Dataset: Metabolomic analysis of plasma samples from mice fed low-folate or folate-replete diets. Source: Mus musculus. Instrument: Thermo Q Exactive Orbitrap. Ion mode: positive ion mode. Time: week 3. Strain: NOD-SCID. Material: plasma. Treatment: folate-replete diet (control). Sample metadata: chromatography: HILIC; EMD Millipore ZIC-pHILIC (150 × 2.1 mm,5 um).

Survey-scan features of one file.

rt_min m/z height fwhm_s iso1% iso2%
6.90 705.581 1.9e5 19 - -
6.90 93.045 1.9e5 13 - -
6.90 217.068 1.9e5 15 - -
6.90 815.632 1.8e5 40 - -
6.90 170.970 1.5e5 11 - -
6.90 89.618 1.4e5 39 - -
6.90 188.092 1.3e5 66 - -
6.90 213.113 1.3e5 48 - -
6.90 183.102 8.3e4 13 - -
6.92 139.045 7.2e5 13 - -
6.92 139.055 6.6e5 12 - -
6.92 616.175 4.8e5 48 - -
6.92 159.077 2.6e5 14 - -
6.92 405.199 2.1e5 27 - -
6.92 243.997 2.0e5 14 - -
6.92 835.116 2.0e5 12 - -
6.92 193.095 1.8e5 17 - -
6.92 330.931 1.7e5 15 - -
6.92 286.153 1.7e5 12 - -
6.92 170.081 1.7e5 52 - -
6.92 332.929 1.5e5 13 - -
6.92 180.102 1.4e5 22 - -
6.92 830.566 1.3e5 31 - -
6.92 391.961 9.9e4 11 - -
6.92 92.732 9.4e4 18 - -
6.92 210.113 9.4e4 25 - -
6.92 165.088 8.4e4 16 - -
6.94 112.087 8.6e5 178 - -
6.94 239.139 8.5e5 100 18 -
6.94 201.087 5.0e5 18 - -
6.94 302.121 4.7e5 14 - -
6.94 870.560 4.7e5 17 - -
6.94 139.008 2.6e5 6 - -
6.94 123.964 2.4e5 57 - -
6.94 729.869 1.8e5 16 - -
6.94 160.097 1.4e5 19 - -
6.94 168.077 1.2e5 41 - -
6.94 179.045 1.1e5 7 - -
6.94 205.118 1.0e5 12 - -
6.94 702.561 1.0e5 7 - -
6.94 100.112 8.5e4 21 - -
6.96 870.703 5.1e5 26 - -
6.96 74.024 4.9e5 12 - -
6.96 245.077 4.1e5 11 - -
6.96 188.128 3.6e5 15 - -
6.96 197.129 3.1e5 49 - -
6.96 871.133 2.5e5 14 - -
6.96 871.275 2.4e5 20 - -
6.96 182.102 2.1e5 9 - -
6.96 125.107 1.9e5 60 - -
6.96 154.044 1.7e5 49 - -
6.96 870.274 1.3e5 15 - -
6.96 628.537 9.6e4 12 - -
6.96 289.041 9.2e4 6 - -
6.96 212.075 8.8e4 13 - -
6.98 870.417 3.8e5 20 - -
6.98 209.056 2.4e5 13 - -
6.98 758.833 1.3e5 7 - -
6.98 194.886 9.7e4 38 - -
6.98 769.158 9.0e4 7 - -
7.00 617.179 2.2e5 44 - -
7.00 218.114 2.1e5 16 - -
7.00 192.888 1.3e5 37 - -
7.00 120.066 1.0e5 8 - -
7.02 188.103 3.3e5 17 - -
7.02 729.368 2.3e5 35 - -
7.02 781.879 2.0e5 15 - -
7.02 887.565 2.0e5 5 - -
7.02 283.032 1.4e5 11 - -
7.02 212.112 1.3e5 22 - -
7.02 362.228 1.2e5 18 - -
7.02 245.113 9.0e4 17 - -
7.02 396.915 8.4e4 11 - -
7.04 217.155 6.3e5 17 17 -
7.04 128.954 1.5e5 33 - -
7.04 876.662 1.4e5 8 - -
7.06 111.055 5.3e5 17 - -
7.06 186.160 2.1e5 70 - -
7.06 140.082 8.3e4 9 - -
7.06 228.232 7.1e4 7 - -
7.08 166.072 8.8e5 13 - -
7.08 217.082 2.0e5 15 - -
7.08 497.343 9.1e4 9 - -
7.08 173.137 8.6e4 15 - -
7.08 123.092 8.4e4 26 - -
7.10 129.102 7.4e5 13 - -
7.12 84.081 6.3e5 12 - -
7.12 262.148 2.9e5 19 - -
7.12 341.174 1.9e5 8 - -
7.12 219.195 9.4e4 13 - -
7.12 163.075 9.4e4 21 - -
7.12 730.370 8.6e4 13 - -
7.14 118.081 4.3e5 7 - -
7.14 834.314 3.9e5 14 - -
7.14 876.994 3.5e5 8 - -
7.14 317.111 1.5e5 9 - -
7.14 215.035 1.5e5 34 - -
7.14 184.108 1.2e5 12 - -
7.14 244.118 9.9e4 18 - -
7.16 257.074 3.1e5 13 - -
7.16 894.005 2.2e5 38 - -
7.16 910.683 2.0e5 26 - -
7.16 189.123 1.3e5 15 - -
7.16 119.092 1.3e5 11 - -
7.16 773.587 1.3e5 28 - -
7.16 416.028 1.3e5 19 - -
7.16 872.707 8.8e4 14 - -
7.18 927.573 8.1e5 30 - -
7.18 927.017 7.6e5 15 - -
7.18 834.516 7.1e5 15 - -
7.18 870.989 4.3e5 7 - -
7.18 926.906 4.1e5 37 - -
7.18 273.041 3.9e5 12 - -
7.18 178.107 3.1e5 13 - -
7.18 159.113 2.9e5 15 - -
7.18 257.186 2.7e5 17 - -
7.18 283.126 2.4e5 17 - -
7.18 873.708 2.3e5 15 - -
7.18 96.081 2.3e5 14 - -
7.18 221.034 2.1e5 12 - -
7.18 877.218 1.9e5 12 - -
7.18 275.039 1.9e5 12 - -
7.18 80.049 1.7e5 28 - -
7.18 176.128 1.7e5 24 - -
7.18 196.064 1.3e5 13 - -
7.18 422.184 1.3e5 15 - -
7.18 96.068 1.2e5 6 - -
7.18 273.048 1.1e5 14 - -
7.18 207.019 1.1e5 14 - -
7.18 99.221 1.0e5 18 - -
7.18 219.174 9.1e4 17 - -
7.20 781.754 3.2e5 18 - -
7.20 356.218 1.9e5 14 - -
7.20 796.582 1.1e5 9 - -
7.20 119.093 1.1e5 9 - -
7.20 524.216 1.1e5 11 - -
7.20 89.729 8.2e4 15 - -
7.22 927.685 6.8e5 17 - -
7.22 126.103 5.7e5 50 - -
7.22 162.050 4.4e5 17 - -
7.22 835.117 3.5e5 9 - -
7.22 262.091 3.4e5 14 - -
7.22 876.772 2.4e5 14 - -
7.22 90.066 2.3e5 5 - -
7.22 109.076 2.1e5 23 - -
7.22 87.511 2.0e5 24 - -
7.22 87.175 1.4e5 13 - -
7.22 203.103 1.1e5 17 - -
7.22 198.112 8.8e4 14 - -
7.24 834.816 8.8e5 17 - -
7.24 834.916 8.1e5 18 - -
7.24 872.993 4.9e5 31 - -
7.24 123.097 4.5e5 13 - -
7.24 500.297 4.2e5 17 23 -
7.24 119.083 3.8e5 9 - -
7.24 872.849 3.0e5 28 - -
7.24 232.014 2.3e5 13 - -
7.24 86.951 2.1e5 20 - -
7.24 969.919 1.8e5 11 - -
7.24 76.088 1.8e5 12 - -
7.24 733.255 1.6e5 17 - -
7.24 192.074 1.6e5 24 - -
7.24 222.097 1.3e5 17 - -
7.24 90.177 1.2e5 20 - -
7.24 110.071 1.1e5 15 - -
7.24 92.732 9.4e4 9 - -
7.24 99.254 9.1e4 20 - -
7.24 99.238 8.1e4 11 - -
7.26 171.090 3.2e5 14 - -
7.26 922.460 1.6e5 14 - -
7.26 252.049 1.5e5 48 - -
7.26 374.213 1.3e5 7 - -
7.26 146.081 1.1e5 45 - -
7.28 981.484 2.4e5 11 - -
7.28 118.053 2.3e5 15 - -
7.28 373.137 1.7e5 11 - -
7.28 172.153 1.3e5 58 - -
7.30 873.278 5.4e5 30 - -
7.30 927.797 5.2e5 15 - -
7.30 877.105 2.1e5 15 - -
7.30 967.137 2.0e5 25 - -
7.30 99.206 9.7e4 13 - -
7.32 187.108 2.7e5 27 - -
7.32 158.045 2.2e5 12 - -
7.32 212.177 2.1e5 19 - -
7.32 226.180 8.0e4 24 - -
7.33 834.416 5.6e5 33 - -
7.33 227.139 2.8e5 14 - -
7.33 197.053 1.8e5 12 - -
7.33 259.176 1.6e5 13 - -
7.33 217.107 1.2e5 9 - -
7.33 288.192 1.1e5 11 - -
7.33 126.066 1.1e5 14 - -
7.33 156.138 9.3e4 13 - -
7.33 149.060 8.4e4 10 - -
7.35 306.081 7.9e5 14 - -
7.35 892.574 5.8e5 10 - -
7.35 835.017 3.9e5 26 - -
7.35 127.050 3.3e5 13 - -
7.35 175.071 3.3e5 11 - -
